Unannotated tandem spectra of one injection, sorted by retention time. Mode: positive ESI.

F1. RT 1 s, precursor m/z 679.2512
365.1334 999
337.1025 486
366.1372 263
338.1129 48

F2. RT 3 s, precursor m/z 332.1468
149.0564 999
105.0288 794
150.0600 109
106.0332 59

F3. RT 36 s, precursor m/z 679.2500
365.1335 999
337.1019 438
366.1357 274
338.1091 80
367.1396 34

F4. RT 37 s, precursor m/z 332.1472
149.0555 999
105.0287 662
150.0591 127
106.0326 90

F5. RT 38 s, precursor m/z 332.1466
149.0561 999
105.0297 616
150.0611 107

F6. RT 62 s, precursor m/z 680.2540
365.1336 999
337.1034 483
366.1381 197
338.1017 73
367.1388 44

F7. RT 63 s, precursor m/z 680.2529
365.1335 999
337.1030 514
366.1391 234
338.1110 61
367.1452 41

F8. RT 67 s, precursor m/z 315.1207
105.0291 999
149.0555 873
106.0326 121
150.0580 36

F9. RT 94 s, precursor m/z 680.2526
365.1349 999
337.1010 508
366.1357 215
338.1080 113

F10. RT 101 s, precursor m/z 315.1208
149.0563 999
105.0291 968
150.0584 146

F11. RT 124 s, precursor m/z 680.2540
365.1331 999
337.1006 429
366.1364 280
338.1072 115
367.1395 49

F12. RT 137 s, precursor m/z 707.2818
365.1336 999
366.1356 218
548.9092 111
436.0107 98
134.9969 92
468.7867 90
339.1486 73
332.1398 71
570.9700 70
366.0817 68
528.8880 67
373.0605 66
547.0044 64
622.1954 63
674.1505 63
394.1209 62
442.7550 62
486.2764 60
233.0745 57
417.8363 57
582.7135 57
568.4343 56
298.1487 55
393.0425 55
645.9038 55

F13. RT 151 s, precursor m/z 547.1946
337.1013 999
233.0762 151
338.1035 143
339.1006 116
250.0804 109
265.0156 98
389.9381 80
367.1514 79
244.1055 72
81.0305 70
146.0587 69
155.1158 69
323.1098 66
343.9897 66
327.0005 64
301.1361 63
456.7954 63
268.9594 58
207.0646 57
381.0649 52
318.8346 51

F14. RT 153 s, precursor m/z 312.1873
149.0540 999
105.0303 843
92.0548 126
149.1031 93
287.1524 92
109.0258 90
249.0427 85
222.0464 84
224.0884 74
208.8446 68
132.0062 64
173.0637 63
233.1235 63
246.9066 63
161.0553 62
264.1456 60
173.0304 58
240.1295 58
121.0875 58
189.0603 57
121.9699 54
167.0551 52
193.0242 50
251.0742 48
304.1729 48

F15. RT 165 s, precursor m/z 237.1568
137.1033 999
162.0517 254
237.1562 207
96.0645 206
109.0724 198
95.0558 130
202.0159 113
107.0432 85
168.0243 77
190.0126 75
120.0757 74
116.0464 69
123.0635 69
147.0826 69
150.1401 68
210.0470 68
221.0105 66
189.0210 65
217.1393 65
135.0876 63
149.1007 63
186.0384 63
215.0208 61
187.1021 60
176.1331 58
218.0933 57
149.0256 56
191.1525 56
144.0955 53
163.1218 53
196.9973 52
138.1050 51
201.1293 51
134.0816 48
220.0730 48
146.0642 48

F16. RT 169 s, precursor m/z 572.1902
365.1339 999
337.1039 325
366.1354 297
214.1415 133
188.0700 98
231.1688 93
282.0214 91
256.1182 81
240.0945 73
339.1074 72
225.0712 71
260.0831 71
193.0975 69
365.0723 68
162.0513 65
208.0601 65
230.0971 64
286.0728 64
299.1672 62
109.0213 60
323.9797 60
341.1161 60
367.1391 58
372.0813 58
481.0404 58
176.1078 58
264.0115 58
403.0935 57
110.0716 55
338.1044 55
354.0365 55
212.1639 54
224.0776 54
246.1442 54
399.1759 54
242.0492 53

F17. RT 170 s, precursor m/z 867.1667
453.0603 999
471.0700 376
454.0593 235
230.0499 87
455.0669 74
509.0916 65
471.1161 59
346.0029 53
510.2007 53
450.1477 53
855.2736 53
110.0569 51
473.0785 51
588.0718 49
508.6578 49
752.9803 47
353.1129 47
554.6473 46
553.6646 46
659.1458 46
562.1343 45
299.0464 44
407.2003 44
554.5831 44
555.3307 44
264.0175 44
349.1294 44
486.2791 43
493.0816 43
695.4971 43
162.0476 42
253.0386 42
256.1434 42
383.0961 42
447.1808 42
456.2631 42

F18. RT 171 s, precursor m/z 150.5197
135.0996 999
105.0287 597
134.0902 218
103.0497 177
104.0436 85
104.9949 73
105.0624 66
136.1030 62
146.0435 55
108.0860 54

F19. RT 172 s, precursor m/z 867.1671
453.0588 999
471.0645 412
454.0638 269
472.0635 137
413.0500 91
230.0376 82
452.1347 75
247.0931 71
473.0714 70
456.0551 68
660.1096 65
635.8148 62
508.1017 59
209.0736 59
501.1395 58
382.1744 54
550.8315 52
498.6792 51
422.6786 49
865.3528 48
569.1049 47
190.0515 46
453.1552 45
455.0569 45
560.1436 44
495.0881 43
371.2426 42
450.1025 42
634.1434 41
723.8535 41
524.1353 40
148.0525 39
197.1286 39
608.9711 38
636.5234 38
704.0817 38

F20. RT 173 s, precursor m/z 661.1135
453.0551 999
282.0274 430
471.0731 387
454.0656 362
264.0146 250
246.0056 212
473.0763 175
300.0381 169
472.0685 124
337.0989 121
162.0484 90
190.0456 81
457.0346 76
389.1258 73
252.0210 68
273.0190 66
421.7485 66
249.0989 65
209.1171 65
283.0435 63
144.0437 62
182.1154 61
560.1182 61
531.2377 61
129.0976 60
227.0819 59
354.1641 58
190.0207 57
207.0803 56
352.1458 55
277.0938 54
215.1056 52
659.2250 52
163.0583 51
378.1764 51
217.0678 51

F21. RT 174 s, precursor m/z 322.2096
162.0505 999
151.1201 934
322.2079 718
235.1762 522
276.2063 425
278.2193 372
189.0995 353
234.1980 286
240.0687 261
134.0564 259
207.1087 240
202.0132 237
280.2038 212
163.0525 211
275.1385 204
190.0448 200
222.0494 185
108.0389 176
246.0054 163
238.0547 156
144.0781 150
219.1831 145
176.1269 143
196.0656 125
279.2255 123
209.0579 121
174.0022 114
160.0909 110
319.0997 109
91.0513 106
190.1389 106
300.0332 101
121.0452 98
316.0756 98
149.0300 96
204.0529 96

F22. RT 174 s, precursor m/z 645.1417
437.0818 999
149.0560 901
438.0848 272
230.0398 239
208.0601 172
162.0542 155
439.0771 125
455.0896 122
453.0550 87
385.1259 81
409.0823 78
365.1332 75
338.1171 69
150.0564 65
315.1133 60
419.0632 54
457.0805 54
343.0657 54
366.1395 54
337.1066 53
182.0712 52
472.0623 52
367.1086 49
332.1478 49
201.0678 48
457.0501 47
233.1287 46
335.1778 45
304.1261 44
311.1431 44
253.0283 43
282.1918 42
381.1152 42
282.0197 42
434.0380 41
440.0824 41

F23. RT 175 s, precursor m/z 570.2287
365.1340 999
366.1409 281
337.1052 179
338.1084 143
128.0732 84
264.0121 81
208.0552 76
162.0548 69
371.2224 58
105.0355 56
442.0553 55
256.1121 54
260.0448 50
307.1715 50
230.2695 49
207.1102 48
416.2005 48
184.0936 47
369.1841 46
183.0588 46
223.0976 46
439.0657 45
395.1877 43
259.0990 42
384.0535 42
116.0614 41
160.0932 41
495.0836 41
281.1082 40
126.0516 40
183.0934 40
190.0446 40
178.0810 40
331.1538 40
381.1095 40
142.0850 39

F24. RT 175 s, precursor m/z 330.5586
149.0564 999
162.0513 534
282.0268 234
105.0288 185
264.0142 112
208.0558 81
246.0044 71
150.0592 61
256.0489 48
163.0573 46
238.0363 43
300.0424 39
220.0253 36

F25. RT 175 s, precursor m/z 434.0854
230.0398 999
208.0580 405
162.0517 368
282.0245 210
190.0471 103
264.0136 80
209.0612 55
246.0051 54
163.0535 51
300.0384 47

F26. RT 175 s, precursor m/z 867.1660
453.0584 999
471.0698 613
454.0636 180
472.0703 124
660.1088 43
455.0645 39
282.0293 39
208.0540 38

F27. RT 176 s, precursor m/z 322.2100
162.0516 999
204.0452 539
238.0517 472
151.1184 366
222.0584 366
278.2184 356
163.0560 353
240.0660 344
144.0385 285
207.1078 236
205.0468 193
282.0305 185
188.0311 185
186.0365 184
276.2075 183
311.1292 174
134.0572 169
206.0100 162
235.1774 142
128.0532 142
174.0860 142
224.0189 142
150.1068 138
279.2241 137
322.2088 135
202.0250 132
241.0664 129
121.0751 127
256.0461 125
264.0158 122
145.0484 117
171.0137 115
164.1014 110
107.0442 108
280.2005 105
223.0630 102

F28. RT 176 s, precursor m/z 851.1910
437.0822 999
438.0824 405
439.0802 253
230.0390 164
455.0899 111
456.0968 50
457.0814 31

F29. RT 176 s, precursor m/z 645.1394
437.0795 999
230.0396 604
208.0575 487
438.0820 409
162.0508 334
149.0554 309
439.0792 206
454.0651 164
453.0627 163
471.0655 148
282.0262 143
190.0459 101
315.1260 89
411.0898 81
455.0625 70
163.0549 62
367.1089 52
457.0505 51
209.0597 50
231.0425 50
419.0699 50
457.0928 46
385.1350 45
300.0406 41
391.0707 41
259.0366 39
440.0933 38
537.2971 37
386.1266 36
472.0910 36
421.0740 36
472.0606 36
393.0887 35
436.2054 34
604.7433 34
208.1310 33

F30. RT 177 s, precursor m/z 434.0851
230.0393 999
162.0514 250
208.0568 199
190.0462 130
282.0273 128
264.0162 53
300.0382 38
246.0058 31

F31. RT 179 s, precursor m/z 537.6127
453.0582 999
208.0573 893
471.0699 674
162.0518 655
190.0467 485
454.0605 302
337.1047 174
282.0253 141
311.1324 135
191.0479 114
283.1366 104
424.2219 101
209.0599 101
472.0739 101
437.0829 85
264.0174 59
300.0335 56
338.1031 55
332.1218 52
163.0556 52
455.0652 44
246.0037 41
251.1430 39
473.0719 38
156.0707 37
434.2038 36
440.2488 36
438.0883 33
210.0633 31

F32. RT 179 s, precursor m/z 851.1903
437.0802 999
438.0840 300
439.0846 237
455.0916 75
230.0404 39
440.0823 38
457.0826 37

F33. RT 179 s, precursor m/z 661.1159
282.0283 999
453.0597 991
471.0712 785
264.0153 430
300.0385 249
454.0614 246
246.0049 213
472.0739 169
347.1154 102
209.0629 97
190.0472 84
162.0478 83
116.0661 78
359.0349 76
143.0330 71
256.1621 65
455.0598 62
417.1087 60
438.0879 60
453.2032 58
354.1883 57
383.1235 56
230.0407 56
270.8623 54
123.1117 52
325.1119 52
452.1020 52
225.0874 51
321.0990 51
354.1153 50
406.6584 50
173.0877 46
170.0788 46
199.0491 46
451.2036 46
448.2496 45

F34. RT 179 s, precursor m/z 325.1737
207.1104 999
162.0514 680
325.1753 230
121.0720 230
282.0287 217
189.0989 176
218.0051 167
238.0392 165
254.0346 150
140.0659 131
101.0550 126
107.0557 113
118.0622 108
202.0184 108
80.0368 106
208.1177 100
147.0868 99
163.0574 98
224.0155 97
108.0429 92
134.0537 92
146.0592 89
217.0596 89
207.0413 85
204.0543 85
200.0144 82
300.0248 82
142.0141 78
145.0420 77
319.0821 75
134.0774 73
175.0864 72
144.0388 71
152.9843 71
163.1166 71
200.1003 71

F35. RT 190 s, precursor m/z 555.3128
365.1354 999
555.3121 544
537.3013 350
538.3121 226
366.1385 222
100.0735 110
332.1768 110
421.2154 110
136.0705 94
155.1128 91
367.1979 84
163.0762 79
150.0498 79
146.0567 76
116.0635 72
221.1338 71
439.2273 71
430.1514 66
274.0770 66
346.1010 65
175.0901 64
516.2255 64
214.1579 64
214.0942 62
306.1274 62
259.1209 62
417.1628 62
432.7998 61
129.0609 61
455.6719 60
326.1175 60
337.1038 60
152.0637 58
206.0753 58
141.0705 56
184.1057 56

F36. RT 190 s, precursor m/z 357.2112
105.0284 999
163.0696 466
180.1086 116
84.0370 102
196.1181 96
163.0438 87
95.0585 86
212.9222 80
112.0286 78
160.1074 75
178.1198 75
237.0623 75
146.0543 73
268.2008 73
134.0995 72
212.0820 70
132.0954 67
152.0775 65
175.0216 65
271.1519 65
110.0619 65
164.1203 64
234.0688 63
211.0702 62
240.0703 62
181.0941 62
168.0512 61
210.0004 61
112.0148 60
341.2497 60
212.1254 59
214.1018 59
236.0980 59
219.1528 59
249.0197 59
178.0805 58

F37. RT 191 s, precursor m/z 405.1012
214.0447 999
146.0555 291
215.0446 141
248.0159 128
224.0751 100
174.0530 91
284.0473 81
353.1200 79
361.2122 77
174.0880 74
162.0525 73
222.0552 69
194.1165 68
266.0343 53
128.0465 52
188.0621 52
231.1315 51
195.1095 49
166.0825 49
223.1103 49
244.0092 48
250.0576 48
351.1121 47
155.1101 47
231.0119 46
110.0626 44
286.0945 44
146.0909 44
320.1483 44
193.0697 43
245.0390 43
358.0298 43
230.0937 43
251.2184 43
204.0970 42
277.1440 42

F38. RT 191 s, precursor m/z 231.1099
146.0560 999
202.0137 597
143.0696 420
220.0244 400
128.0438 257
222.0564 240
184.0060 192
115.0495 178
167.0708 169
129.0492 166
168.0820 138
183.0874 123
111.0620 97
133.1118 93
182.0781 88
138.0513 83
147.0599 83
156.0751 83
187.0920 83
192.0579 83
170.9911 80
149.0697 79
226.0606 77
218.0083 76
118.0545 75
224.0758 73
124.0591 72
162.0503 72
204.0534 68
116.0522 67
106.0716 66
144.0775 66
122.0527 65
161.0170 64
132.0359 62
204.0088 61

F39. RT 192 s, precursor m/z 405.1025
214.0445 999
146.0556 210
215.0455 183
266.0314 98
351.1196 89
211.1382 68
250.0520 66
105.0288 61
317.1133 61
285.1139 57
224.0716 56
203.1369 52
206.1134 49
315.0876 49
230.0083 49
165.0777 48
342.1332 48
352.1944 47
128.0434 46
141.0398 45
191.0788 45
251.0525 44
112.0847 44
162.0531 44
337.1108 43
178.1126 43
233.0529 43
213.0450 43
333.1000 43
335.1178 43
202.1460 42
295.1993 42
300.0059 41
99.0421 39
174.0870 39
361.2178 38

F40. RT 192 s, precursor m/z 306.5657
146.0564 999
266.0318 934
284.0433 329
248.0191 242
230.0077 236
267.0386 204
238.0367 196
192.0639 178
220.0274 162
240.0522 142
250.0602 125
186.0188 123
147.0620 111
202.0133 109
204.0246 106
249.0221 105
191.1108 98
163.0738 90
189.1257 86
221.0267 86
222.0411 84
226.0366 82
223.0744 79
250.9997 79
162.0517 77
132.0603 74
112.1090 72
285.0445 72
115.0469 71
159.0787 68
249.1188 68
223.0451 63
263.0954 63
271.0949 63
213.0754 62
296.0378 62

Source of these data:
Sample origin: Mus musculus
MS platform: maXis
Strain: C57BL/6NHsd
Material: feces
Dataset: Letrozole Treated Mice Fecal Metabolome
